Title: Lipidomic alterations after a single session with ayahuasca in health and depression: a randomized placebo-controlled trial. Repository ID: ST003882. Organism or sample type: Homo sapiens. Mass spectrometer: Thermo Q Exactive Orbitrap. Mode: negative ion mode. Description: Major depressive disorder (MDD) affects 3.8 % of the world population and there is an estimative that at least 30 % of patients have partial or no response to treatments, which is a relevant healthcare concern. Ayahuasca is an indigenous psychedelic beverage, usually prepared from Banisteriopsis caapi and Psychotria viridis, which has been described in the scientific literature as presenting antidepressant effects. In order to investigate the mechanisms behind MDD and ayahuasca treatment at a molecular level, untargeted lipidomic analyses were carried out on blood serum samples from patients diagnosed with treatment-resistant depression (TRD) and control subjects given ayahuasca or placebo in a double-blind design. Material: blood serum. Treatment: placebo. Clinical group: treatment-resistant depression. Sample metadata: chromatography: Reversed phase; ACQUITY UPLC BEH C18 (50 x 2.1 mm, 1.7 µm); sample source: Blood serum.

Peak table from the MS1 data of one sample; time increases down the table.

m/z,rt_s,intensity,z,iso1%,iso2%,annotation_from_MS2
303.233,160,4.0e6,1,21,3,
142.020,164,1.7e6,-,-,-,
205.160,165,1.5e6,1,16,-,
234.922,169,5.4e5,-,-,-,
127.001,170,1.3e6,-,-,-,
232.925,176,5.2e6,-,-,-,
310.902,176,1.9e6,-,-,-,
241.217,177,1.6e6,1,16,-,
292.892,178,1.7e6,-,-,-,
370.869,178,7.9e5,-,-,-,
279.233,179,5.3e7,1,19,2,
155.002,179,8.2e6,-,-,-,C3H7O5S-
361.236,179,2.1e6,1,22,4,
375.221,179,2.0e6,1,22,-,
233.924,179,7.9e5,-,-,-,
283.264,188,1.4e7,1,19,-,
255.233,188,1.4e7,1,17,-,
227.202,188,2.9e6,1,12,-,C14H27O2-
269.249,188,1.0e6,-,-,-,
361.187,189,1.3e7,1,21,5,
301.166,189,1.2e7,1,14,6,
337.143,189,6.6e5,1,18,50,
347.172,189,6.0e5,1,18,-,
329.249,190,6.1e5,1,28,-,
143.108,192,1.3e6,-,-,-,C8H15O2-
167.932,194,3.1e6,-,-,-,
270.926,197,5.4e5,-,-,-,
216.992,203,5.2e5,-,-,-,
202.027,203,2.8e6,-,-,-,
283.029,203,2.2e6,-,-,-,
217.039,203,6.3e5,-,-,-,
203.023,204,3.4e6,-,-,-,
267.233,204,6.1e5,-,-,-,
237.992,204,5.6e5,1,13,-,
235.954,205,1.2e6,-,-,-,
391.908,205,9.1e5,-,-,-,
254.949,206,2.1e6,-,-,-,
288.909,206,9.7e5,-,-,-,
201.026,206,2.5e7,-,-,-,
236.992,206,3.9e6,-,-,-,
220.996,206,1.5e6,-,-,-,
219.007,206,7.9e5,-,-,-,
238.990,206,5.9e5,-,-,-,
313.931,207,2.7e6,-,-,-,
374.992,207,2.6e6,-,-,-,
359.015,207,2.1e6,1,21,-,
187.010,207,9.6e5,1,11,17,
456.996,207,7.3e5,1,16,-,
202.988,208,3.2e6,-,-,-,
210.932,208,8.0e5,-,-,-,
208.935,208,2.0e6,-,-,-,
286.912,214,2.1e6,-,-,-,
352.929,214,5.5e5,-,-,-,
305.249,219,1.4e6,1,22,-,
364.889,225,6.3e5,-,-,-,
361.260,227,2.1e6,1,23,3,C19H37O6-
255.233,239,6.5e7,1,17,1,
351.221,239,2.4e6,1,19,2,
413.222,239,8.8e5,1,21,-,
337.236,239,2.2e6,1,20,-,
119.947,241,9.8e5,-,-,-,
143.108,264,1.4e6,-,-,-,C8H15O2-
377.237,266,3.7e6,1,21,2,
363.252,266,3.3e6,1,24,3,
281.249,267,9.6e7,1,19,2,
439.238,267,9.8e5,1,24,-,
269.249,278,1.6e6,1,16,-,
307.264,289,1.0e6,1,24,-,
269.249,295,2.7e6,1,19,-,
578.347,308,5.2e5,1,30,-,
389.309,311,1.9e6,1,25,-,
602.347,311,8.2e5,1,38,11,
546.259,311,7.6e5,-,-,-,
375.185,311,7.0e5,1,23,12,
389.291,313,1.2e7,1,22,3,
695.312,313,7.5e6,1,40,9,
143.108,313,1.4e6,-,-,-,C8H15O2-
365.246,313,1.1e6,1,20,34,
112.986,325,1.1e6,-,-,-,
380.033,325,5.6e5,1,31,-,
441.263,325,1.4e7,1,31,40,
325.184,325,1.8e6,1,16,9,
537.347,325,1.7e6,1,32,8,
339.200,325,1.1e6,1,22,-,
695.311,325,8.8e5,-,-,-,
540.321,325,6.5e5,-,-,-,
297.153,325,6.1e5,1,16,-,
591.280,325,6.0e5,1,39,51,
365.246,326,2.9e7,1,21,30,
375.275,326,7.1e6,1,23,3,
451.292,326,2.9e6,1,27,7,
124.991,326,2.1e6,-,-,-,
317.037,326,1.3e6,1,22,19,
353.014,326,1.0e6,1,19,52,
389.491,326,5.4e5,1,18,-,
389.291,327,3.0e8,1,24,3,
377.058,327,6.0e5,1,33,-,
389.082,327,5.3e5,-,-,-,
389.088,328,5.6e5,-,-,-,
519.279,330,9.5e5,1,30,-,
578.347,336,3.0e6,1,32,6,
415.307,343,6.4e5,1,27,-,
365.267,350,2.2e6,1,20,-,
283.264,351,6.6e7,1,21,2,
379.252,351,2.5e6,1,20,3,
309.280,366,7.0e5,1,22,-,
480.310,367,6.0e5,1,34,-,
604.362,371,5.4e5,1,37,-,
554.346,381,2.1e6,1,31,6,
313.931,381,1.5e6,-,-,-,
403.307,381,7.1e5,1,28,-,
146.966,385,1.8e7,-,-,-,
167.932,385,3.2e6,-,-,-,
286.912,397,1.5e6,-,-,-,
127.001,403,1.1e6,-,-,-,
554.346,420,1.6e7,1,30,6,
540.332,421,6.6e5,1,29,-,LPC 16:0; C24H50NO7P [M+HCOO]-
636.350,422,1.1e6,1,34,8,
288.909,422,6.8e5,-,-,-,
393.278,424,8.3e5,-,-,-,
417.322,426,7.2e6,1,27,4,
119.947,428,9.6e5,-,-,-,
235.954,429,8.7e5,-,-,-,
169.929,435,9.6e5,-,-,-,
580.362,436,2.0e6,1,35,7,
519.279,445,1.4e6,1,35,8,
112.986,446,1.5e6,-,-,-,
353.014,446,9.7e5,-,-,-,
540.321,446,6.9e5,-,-,-,
380.033,446,6.2e5,-,-,-,
441.263,447,1.1e7,1,32,36,
618.299,447,5.9e5,1,53,16,
417.322,448,1.8e8,1,26,4,
393.278,448,2.3e7,1,23,32,
403.307,448,5.3e6,1,24,4,
124.991,448,1.9e6,-,-,-,
420.297,448,8.9e5,1,41,-,
146.966,457,1.5e7,-,-,-,
169.929,457,8.1e5,-,-,-,
167.932,462,2.5e6,-,-,-,
112.986,471,1.1e6,-,-,-,
580.362,474,6.3e5,-,-,-,C28H55NO9P-
844.608,484,1.3e6,-,-,-,PC 36:2; C44H84NO8P [M+CH3COO]-
546.259,485,2.2e6,1,34,15,
761.582,485,1.5e6,-,-,-,
311.296,486,1.0e6,1,21,-,
519.240,489,1.6e6,-,-,-,
845.612,489,7.4e5,-,-,-,
521.237,490,7.0e5,-,-,-,
762.586,492,7.2e5,-,-,-,
857.520,492,6.0e5,1,63,-,
124.991,494,1.9e6,-,-,-,
833.519,496,6.7e5,1,45,-,
489.248,497,2.5e6,-,-,-,
468.282,497,5.0e7,-,-,-,
470.280,497,2.8e6,1,27,-,
491.244,499,1.2e6,-,-,-,
469.284,500,1.4e7,-,-,-,
531.285,500,6.0e5,-,-,-,
520.242,502,6.2e5,-,-,-,
442.266,503,7.4e6,-,-,-,
490.251,505,8.1e5,-,-,-,
547.313,505,7.5e5,-,-,-,
443.248,506,1.5e7,1,34,9,
479.224,507,2.8e6,1,30,43,
503.214,507,1.8e6,1,39,18,
506.243,507,1.8e6,1,38,17,
519.279,508,4.6e6,1,32,-,
661.526,515,8.3e5,-,-,-,
389.309,516,9.5e6,1,24,3,
112.986,516,2.7e6,-,-,-,
459.328,516,6.2e5,1,36,-,
683.595,518,9.4e5,-,-,-,
441.263,519,2.8e7,-,-,-,
444.263,519,2.8e6,-,-,-,
496.313,519,9.1e5,1,36,-,
365.266,519,6.4e5,-,-,-,
445.354,520,5.7e6,1,26,5,
396.348,523,1.6e6,1,31,-,
689.558,523,1.2e6,1,63,-,
479.323,523,1.1e6,-,-,-,
372.304,523,7.6e5,1,29,43,
443.260,524,1.0e7,-,-,-,
591.280,524,6.2e6,1,43,47,
124.991,524,2.3e6,-,-,-,
639.265,524,1.4e6,1,29,46,
556.305,524,9.7e5,-,-,-,
603.251,524,6.5e5,-,-,-,
615.324,525,1.0e7,1,44,-,
618.299,525,6.0e6,1,48,-,
465.280,526,1.3e6,1,36,-,
544.287,526,7.9e5,-,-,-,
885.551,527,4.6e6,1,51,16,
580.339,527,6.5e5,1,39,-,
465.273,529,1.6e6,1,39,-,
539.325,529,7.4e5,-,-,-,
517.266,529,7.3e5,1,38,-,
861.550,530,2.2e6,1,57,14,PI 36:2; C45H83O13P [M-H]-
670.298,530,7.6e5,1,48,-,
451.292,531,1.5e7,1,28,8,
543.285,531,2.3e6,-,-,-,
406.289,531,1.8e6,1,14,-,
466.344,531,5.6e5,-,-,-,
465.342,533,1.7e6,-,-,-,
465.308,539,2.5e8,1,34,6,
887.566,539,1.9e6,1,44,15,PI 38:3; C47H85O13P [M-H]-
483.264,539,7.4e5,-,-,-,
543.230,539,6.0e5,1,46,-,
405.286,540,6.8e6,-,-,-,
507.478,540,5.6e5,1,46,-,
555.303,541,2.2e6,-,-,-,
407.283,541,5.8e5,-,-,-,
445.258,542,5.8e5,-,-,-,
564.344,542,4.3e6,1,36,8,
346.178,542,5.5e5,-,-,-,
582.377,544,9.1e5,1,40,-,C28H57NO9P-
601.309,547,8.8e5,1,45,-,
465.335,548,1.2e6,-,-,-,
339.327,551,5.8e5,-,-,-,
617.323,554,2.1e6,1,33,-,
494.342,554,1.7e6,-,-,-,
864.576,554,1.5e6,1,55,19,PC 38:6; C46H80NO8P [M+CH3COO]-
775.613,554,6.6e5,-,-,-,
870.624,555,8.4e5,-,-,-,PC 38:3; C46H86NO8P [M+CH3COO]-
493.339,556,4.6e6,-,-,-,
473.384,567,9.0e5,1,24,-,
279.918,569,5.6e5,-,-,-,
279.918,584,7.0e5,-,-,-,
146.966,585,8.1e6,-,-,-,
167.932,585,9.4e5,-,-,-,
279.918,592,1.0e6,-,-,-,
582.378,599,5.8e6,1,31,7,LPC 18:0; C26H54NO7P [M+CH3COO]-
667.600,599,2.8e6,1,45,13,
670.575,599,1.0e6,1,64,-,
840.577,600,3.2e6,1,54,-,
643.555,600,7.9e5,1,44,40,
842.583,602,6.5e5,1,21,-,
549.525,606,5.6e5,1,34,-,
585.329,607,2.3e6,1,49,22,
669.296,607,1.5e6,1,54,-,
765.287,607,7.9e5,1,61,47,
507.354,607,2.3e7,1,32,7,C26H51O9-
317.037,607,2.6e6,-,-,-,
639.265,607,1.3e6,1,39,43,
377.058,607,1.3e6,1,23,-,
620.298,607,1.3e6,1,34,-,
489.248,607,7.3e5,1,20,-,
803.262,607,7.2e5,-,-,-,
318.036,607,6.6e5,-,-,-,
541.348,607,6.5e5,-,-,-,
447.334,607,5.8e5,-,-,-,
510.329,610,1.7e6,1,37,-,
801.264,610,8.6e5,1,70,-,
485.307,611,5.4e5,-,-,-,
146.966,614,4.2e6,-,-,-,
483.310,614,1.2e6,1,38,-,
367.358,614,8.7e5,-,-,-,
501.417,614,6.7e5,1,30,-,
353.014,617,8.0e5,-,-,-,
210.932,621,7.0e5,-,-,-,
288.909,621,5.6e5,-,-,-,
137.027,621,5.4e5,-,-,-,
208.935,622,1.9e6,-,-,-,
330.893,622,6.2e5,-,-,-,
286.912,623,1.3e6,-,-,-,
174.955,623,5.8e5,-,-,-,
370.869,623,5.6e5,-,-,-,
232.979,623,8.2e5,-,-,-,
869.612,623,6.2e5,-,-,-,
997.830,624,7.8e5,1,50,-,
743.295,624,5.4e5,1,61,-,
292.892,625,1.9e6,-,-,-,
965.851,625,1.4e6,1,67,20,
434.861,625,7.1e5,-,-,-,
233.924,626,1.1e6,-,-,-,
284.991,626,1.0e6,-,-,-,
941.807,626,7.1e5,1,73,-,
292.946,626,6.5e5,-,-,-,
234.922,626,6.2e5,-,-,-,
452.295,626,2.0e6,-,-,-,
591.573,626,9.8e5,1,41,-,
741.297,627,1.0e6,1,60,-,
615.271,627,8.2e5,-,-,-,
633.327,627,7.6e5,1,54,-,
406.289,627,7.5e5,-,-,-,
537.390,627,7.3e5,-,-,-,
768.316,627,6.3e5,-,-,-,
537.382,627,5.5e5,-,-,-,
546.259,628,6.8e5,-,-,-,
314.928,629,1.9e6,-,-,-,
543.285,629,1.4e6,1,35,-,
412.896,629,7.9e5,-,-,-,
521.237,629,6.4e5,-,-,-,
523.331,630,8.0e6,1,37,14,
451.292,630,7.2e6,-,-,-,
540.347,630,3.8e6,-,-,-,
352.929,630,2.4e6,-,-,-,
310.902,630,2.0e6,-,-,-,
254.949,630,1.6e6,-,-,-,
597.350,630,1.0e6,-,-,-,
470.280,630,9.9e5,-,-,-,
660.346,630,8.6e5,1,46,-,
675.292,630,7.5e5,-,-,-,
687.310,630,6.0e5,-,-,-,
477.326,631,3.8e6,-,-,-,
657.371,631,1.9e6,1,57,24,
592.321,631,9.4e5,-,-,-,
519.240,631,1.4e6,1,37,-,
396.931,631,1.1e6,-,-,-,
414.887,631,9.3e5,-,-,-,
537.347,632,1.2e8,1,42,13,
540.322,632,1.6e7,1,36,12,
513.302,632,9.7e6,1,40,45,
232.925,632,5.7e6,-,-,-,
127.001,632,2.9e6,-,-,-,
868.608,632,1.2e6,-,-,-,
270.926,632,8.5e5,-,-,-,
517.299,632,5.3e5,-,-,-,
293.891,632,5.3e5,-,-,-,
442.266,633,4.6e6,-,-,-,
236.992,633,2.6e6,-,-,-,
591.318,633,2.4e6,-,-,-,
254.961,633,1.4e6,-,-,-,
478.328,633,1.3e6,-,-,-,
381.374,633,6.3e5,-,-,-,
561.288,633,6.2e5,-,-,-,
187.010,634,6.0e5,-,-,-,
443.260,635,6.0e6,-,-,-,
366.994,635,7.8e5,-,-,-,
220.179,635,7.0e5,-,-,-,
318.996,635,6.7e5,-,-,-,
441.263,635,1.6e7,-,-,-,
223.020,635,3.5e6,-,-,-,
142.020,635,2.9e6,-,-,-,
519.279,635,2.6e6,1,33,-,
374.895,635,1.5e6,-,-,-,
451.452,635,6.8e5,1,34,-,
250.982,635,6.3e5,-,-,-,
547.313,635,6.3e5,-,-,-,
173.957,636,8.5e5,-,-,-,
819.596,636,7.7e5,-,-,-,
389.309,638,5.5e6,1,23,-,
154.947,638,4.4e6,-,-,-,
202.988,638,4.0e6,-,-,-,
565.378,638,2.7e6,1,42,-,
665.317,638,2.2e6,-,-,-,
691.339,638,1.9e6,-,-,-,
444.263,638,1.8e6,-,-,-,
690.365,638,8.9e5,-,-,-,
675.521,638,7.7e5,1,65,-,
418.913,638,6.6e5,-,-,-,
216.992,638,6.6e5,-,-,-,
392.905,638,5.7e5,-,-,-,
629.341,638,9.5e5,-,-,-,
434.932,638,8.4e5,-,-,-,
400.999,638,7.0e5,-,-,-,
382.013,638,6.9e5,-,-,-,
217.014,639,5.7e5,-,-,-,
605.480,640,2.3e6,1,43,-,
692.338,640,8.7e5,-,-,-,
666.318,640,8.3e5,1,52,-,
279.918,640,6.6e5,-,-,-,
687.364,640,1.0e7,1,56,28,
663.320,640,3.7e6,1,49,-,
690.338,640,3.4e6,-,-,-,
627.343,640,3.4e6,1,47,-,
456.996,640,1.7e6,-,-,-,
741.336,640,1.3e6,1,51,25,
465.468,640,5.8e5,-,-,-,
762.508,641,1.8e6,1,54,13,PE 38:6; C43H74NO8P [M-H]-
747.331,641,1.4e6,1,65,-,
673.349,641,7.4e5,-,-,-,
633.619,643,1.1e6,1,53,-,
723.287,643,7.5e5,-,-,-,
818.592,643,1.5e6,-,-,-,
395.389,643,8.5e5,-,-,-,
651.521,644,1.3e6,1,43,-,
143.021,644,6.0e5,-,-,-,
336.964,645,5.8e5,-,-,-,
215.005,646,2.4e6,-,-,-,
611.365,646,5.8e5,-,-,-,
299.006,646,1.3e7,-,-,-,
677.536,646,2.1e6,1,39,-,
538.999,646,8.0e5,-,-,-,
239.060,646,7.3e5,-,-,-,
336.910,646,6.5e5,-,-,-,
381.009,647,4.8e6,-,-,-,
837.327,647,6.2e5,1,69,53,
218.999,648,5.9e5,-,-,-,
387.026,649,1.2e6,-,-,-,
219.007,650,1.1e6,-,-,-,
374.992,650,4.1e6,1,14,-,
220.996,650,1.8e6,-,-,-,
738.509,651,1.5e6,1,45,-,PE 36:4; C41H74NO8P [M-H]-
627.521,651,1.3e6,-,-,-,
305.023,652,2.5e6,-,-,-,
653.537,652,1.9e6,1,42,-,
493.499,652,7.3e5,1,49,-,
679.552,653,2.0e6,1,38,-,
675.666,653,1.1e6,1,46,-,
